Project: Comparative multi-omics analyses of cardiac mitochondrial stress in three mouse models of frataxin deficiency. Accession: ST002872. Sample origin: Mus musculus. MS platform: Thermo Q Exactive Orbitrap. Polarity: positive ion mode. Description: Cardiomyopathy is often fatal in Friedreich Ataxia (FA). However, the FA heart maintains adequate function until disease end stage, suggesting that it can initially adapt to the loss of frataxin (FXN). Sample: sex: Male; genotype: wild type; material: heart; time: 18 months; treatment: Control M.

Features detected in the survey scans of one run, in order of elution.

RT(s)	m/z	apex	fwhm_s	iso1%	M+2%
459	179.995	7.8e4	53	-	-
459	229.173	3.6e4	10	-	-
459	138.051	3.5e4	8	-	-
459	189.123	3.3e4	15	-	-
459	141.102	3.2e4	69	-	-
459	157.109	2.9e4	19	-	-
460	307.008	6.1e4	13	-	-
460	137.059	5.0e4	90	-	-
460	367.016	4.0e4	9	-	-
460	291.030	3.8e4	10	-	-
460	164.107	3.5e4	42	-	-
460	284.029	2.8e4	9	-	-
460	114.070	2.7e4	60	-	-
461	162.113	2.7e5	14	-	-
461	196.108	2.1e5	15	-	-
461	141.066	1.7e5	30	-	-
461	250.054	1.1e5	13	-	-
461	227.139	6.8e4	48	-	-
461	275.160	4.1e4	11	-	-
461	192.102	3.8e4	17	-	-
462	90.091	1.4e5	101	-	-
462	266.031	1.4e5	15	-	-
462	174.113	6.5e4	27	-	-
462	165.114	6.4e4	66	-	-
462	252.108	6.2e4	20	-	-
462	123.092	5.9e4	37	-	-
462	149.019	5.2e4	14	-	-
462	117.114	3.2e4	14	-	-
462	342.017	3.2e4	8	-	-
462	130.061	3.1e4	17	-	-
462	277.201	3.0e4	50	-	-
462	290.134	2.9e4	10	-	-
462	176.071	2.8e4	10	-	-
462	180.078	2.7e4	8	-	-
464	303.065	1.2e5	18	-	-
464	326.083	9.3e4	15	-	-
464	424.064	3.9e4	15	-	-
464	284.070	3.7e4	10	-	-
464	326.040	3.6e4	8	-	-
464	163.087	2.8e4	24	-	-
464	208.082	2.7e4	24	-	-
465	342.061	1.3e5	15	-	-
465	160.037	8.2e4	14	-	-
465	170.060	5.0e4	13	-	-
465	101.107	3.4e4	58	-	-
465	309.227	3.3e4	47	-	-
465	288.093	3.3e4	19	-	-
465	175.108	3.0e4	32	-	-
465	245.149	2.7e4	10	-	-
465	244.049	2.7e4	11	-	-
466	194.102	3.3e5	14	-	-
466	148.133	4.6e4	21	-	-
466	153.077	3.6e4	70	-	-
466	153.090	3.3e4	30	-	-
466	325.047	3.2e4	13	-	-
466	366.073	2.8e4	15	-	-
468	146.060	2.2e5	13	-	-
468	282.049	1.9e5	11	-	-
468	176.092	1.9e5	13	-	-
468	311.035	1.8e5	14	-	-
468	509.161	1.4e5	9	-	-
468	118.065	9.7e4	18	-	-
468	249.061	9.5e4	17	-	-
468	159.092	8.6e4	13	-	-
468	158.081	7.5e4	34	-	-
468	199.001	6.6e4	49	-	-
468	392.095	6.2e4	11	-	-
468	127.050	6.2e4	82	-	-
468	287.087	5.9e4	14	-	-
468	147.169	4.8e4	60	-	-
468	365.128	4.5e4	11	-	-
468	431.091	4.3e4	5	-	-
468	229.136	4.2e4	48	-	-
468	156.102	4.2e4	76	-	-
468	247.066	4.1e4	14	-	-
468	386.061	3.5e4	5	-	-
468	344.092	3.4e4	14	-	-
468	321.079	3.2e4	8	-	-
468	209.078	3.1e4	43	-	-
468	132.081	3.1e4	13	-	-
468	184.073	2.9e4	14	-	-
468	130.065	2.7e4	9	-	-
469	144.081	9.9e4	17	-	-
469	383.087	7.5e4	15	-	-
469	337.056	7.3e4	10	-	-
469	359.038	6.4e4	11	-	-
469	167.055	4.9e4	81	-	-
469	414.077	4.8e4	10	-	-
469	163.050	4.5e4	77	-	-
469	314.009	4.3e4	14	-	-
469	357.152	3.6e4	8	-	-
469	191.164	3.4e4	79	-	-
469	147.077	3.3e4	22	-	-
469	142.050	3.3e4	66	-	-
469	210.112	3.0e4	23	-	-
469	245.090	2.9e4	9	-	-
470	220.118	3.7e5	13	11	-
470	104.053	3.0e5	14	-	-
470	232.049	2.2e5	14	11	15
470	289.053	2.0e5	14	-	-
470	227.223	1.9e5	77	-	-
470	270.058	1.7e5	15	-	-
470	194.022	1.5e5	14	-	-
470	254.031	1.1e5	16	-	-
470	188.128	9.9e4	35	-	-
470	367.143	9.4e4	10	-	-
470	118.123	6.4e4	28	-	-
470	180.102	6.3e4	23	-	-
470	304.070	6.1e4	15	-	-
470	262.069	5.3e4	13	-	-
470	273.075	5.2e4	14	-	-
470	151.056	4.3e4	11	-	-
470	172.119	3.6e4	59	-	-
470	343.061	3.6e4	9	-	-
470	222.066	3.3e4	10	-	-
470	207.124	3.2e4	49	-	-
470	229.177	3.0e4	8	-	-
470	178.050	2.9e4	29	-	-
471	224.113	3.7e5	18	11	-
471	138.091	1.3e5	29	-	-
471	248.027	1.1e5	14	-	-
471	151.058	8.6e4	14	-	-
471	270.008	6.3e4	15	-	-
471	111.092	5.0e4	85	-	-
471	352.012	4.8e4	18	-	-
471	295.058	4.3e4	11	-	-
471	300.033	3.3e4	14	-	-
471	336.034	3.0e4	13	-	-
471	144.048	2.9e4	11	-	-
471	292.027	2.8e4	6	-	-
471	364.017	2.8e4	8	-	-
473	150.065	9.7e4	9	-	-
473	174.039	4.4e4	11	-	-
473	139.997	3.2e4	95	-	-
474	322.081	5.6e4	16	-	-
474	387.021	3.3e4	9	-	-
475	230.140	1.0e5	76	-	-
475	132.138	6.4e4	22	-	-
475	272.197	4.7e4	13	-	-
475	185.059	3.1e4	10	-	-
476	103.123	6.4e4	26	-	-
476	117.114	2.9e4	10	-	-
476	160.108	2.9e4	21	-	-
476	260.044	2.8e4	8	-	-
478	188.092	3.7e4	76	-	-
478	165.058	3.1e4	13	-	-
479	150.078	4.8e4	56	-	-
479	203.103	3.2e4	13	-	-
479	148.061	3.0e4	32	-	-
479	75.055	2.7e4	17	-	-
480	282.120	3.0e5	19	14	-
480	145.097	3.8e4	68	-	-
480	304.008	3.4e4	19	-	-
481	244.111	2.9e5	14	12	-
481	369.028	9.9e4	22	-	-
481	353.051	9.4e4	22	-	-
481	328.002	7.0e4	22	-	-
481	378.133	6.0e4	12	-	-
481	327.018	6.0e4	21	-	-
481	194.085	5.8e4	70	-	-
481	368.978	5.6e4	25	-	-
481	323.003	4.8e4	16	-	-
481	195.011	4.7e4	22	-	-
481	198.011	4.0e4	34	-	-
481	197.960	3.9e4	25	-	-
481	761.220	3.4e4	85	-	-
481	222.066	3.2e4	10	-	-
481	371.007	3.1e4	17	-	-
481	235.154	2.8e4	15	-	-
481	237.039	2.8e4	19	-	-
483	193.118	1.2e5	17	-	-
483	102.034	5.1e4	11	-	-
483	330.060	4.3e4	16	-	-
483	141.048	4.2e4	12	-	-
483	198.209	3.7e4	18	-	-
483	266.093	3.5e4	10	-	-
483	250.981	3.2e4	16	-	-
483	166.072	3.1e4	14	-	-
483	413.022	2.8e4	15	-	-
484	200.122	1.4e5	14	-	-
484	75.100	3.8e4	68	-	-
485	120.102	1.8e5	18	-	-
485	160.133	1.1e5	16	-	-
485	158.118	4.6e4	81	-	-
485	353.001	4.4e4	26	-	-
485	198.124	3.4e4	17	-	-
486	236.038	2.1e5	22	-	-
486	292.992	1.4e5	21	-	-
486	383.011	8.0e4	22	-	-
486	277.014	6.4e4	22	-	-
486	211.039	5.6e4	20	-	-
486	229.173	4.0e4	20	-	-
486	358.012	4.0e4	16	-	-
486	130.091	3.2e4	10	-	-
486	282.026	3.2e4	16	-	-
486	302.117	2.8e4	10	-	-
488	144.102	1.9e5	20	-	-
488	269.081	9.6e4	16	-	-
488	307.025	5.2e4	17	-	-
488	253.103	4.5e4	12	-	-
